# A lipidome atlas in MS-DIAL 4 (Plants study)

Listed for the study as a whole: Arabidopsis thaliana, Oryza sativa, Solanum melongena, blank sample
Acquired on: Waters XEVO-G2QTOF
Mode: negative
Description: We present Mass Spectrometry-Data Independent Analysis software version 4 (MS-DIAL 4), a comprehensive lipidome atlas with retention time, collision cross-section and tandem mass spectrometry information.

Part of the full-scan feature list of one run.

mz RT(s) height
123.0558 420 3.6e2
672.4698 420 3.4e2
146.9671 420 3.3e2
1061.8005 421 6.8e2
122.0353 421 2.5e2
144.9261 421 3.4e2
1088.8165 421 3.1e2
1078.7809 421 2.6e2
255.8239 421 4.5e2
691.4389 421 4.8e2
793.6171 421 3.0e2
1087.8067 422 4.7e2
110.0386 422 2.9e2
142.8829 422 4.4e2
221.8421 422 3.3e2
139.0065 422 2.5e2
672.4655 422 4.0e2
137.0210 422 2.7e2
913.7114 422 2.7e2
1060.8106 422 2.4e2
111.0222 422 2.5e2
697.4847 423 4.4e2
732.4509 423 2.4e2
670.4647 423 4.6e2
201.9610 423 3.0e2
862.6036 423 2.4e2
124.0560 424 3.1e2
938.5402 424 5.3e2
320.7202 424 3.3e2
485.2826 424 3.7e2
1449.9718 425 6.6e2
245.9507 425 2.4e2
231.9299 425 3.9e2
102.9348 425 3.8e2
197.8098 425 5.2e2
219.8478 425 4.2e2
200.8556 425 2.6e2
322.7182 425 3.5e2
137.0361 425 2.8e2
672.4755 426 4.4e2
694.4515 426 4.1e2
1087.7938 426 2.5e2
691.4314 426 3.0e2
641.5477 427 3.7e2
134.0361 427 2.7e2
785.5926 427 2.6e2
784.5997 427 5.6e2
737.6273 427 2.7e2
120.0569 427 2.6e2
617.5483 427 3.4e2
160.9753 427 2.7e2
245.9498 427 2.6e2
142.8842 427 3.5e2
810.6115 428 4.4e2
678.5368 428 3.3e2
144.9239 428 3.3e2
939.5492 428 2.6e2
231.9346 428 3.0e2
698.4870 428 2.8e2
570.5576 428 2.5e2
136.0515 429 4.3e2
776.5314 429 3.9e2
670.4589 429 3.2e2
1089.7599 429 5.6e2
1445.9405 429 3.6e2
245.9518 429 2.6e2
150.0688 429 2.4e2
1151.7667 429 6.1e2
1035.8170 429 4.6e2
937.5305 430 6.8e2
1105.7768 430 4.5e2
916.7334 430 2.6e2
1075.8192 430 2.6e2
134.0373 430 3.3e2
255.8246 430 2.5e2
142.8817 430 5.0e2
144.8869 430 2.6e2
257.8187 430 2.5e2
696.4753 430 4.1e2
951.5134 430 3.1e2
1446.9166 430 2.5e2
570.5673 431 4.0e2
1090.7553 431 2.7e2
139.0046 431 3.3e2
494.5006 431 5.3e2
159.9745 431 5.0e2
694.4542 432 4.5e2
1080.7960 432 5.5e2
937.5427 432 4.9e2
187.9411 432 3.9e2
762.5964 432 3.4e2
112.9986 432 2.9e2
1116.7766 432 2.7e2
150.0668 432 2.4e2
573.5315 432 3.7e2
494.5110 432 3.6e2
144.9239 432 2.6e2
785.6035 433 4.8e2
870.6258 433 2.7e2
224.9008 433 2.4e2
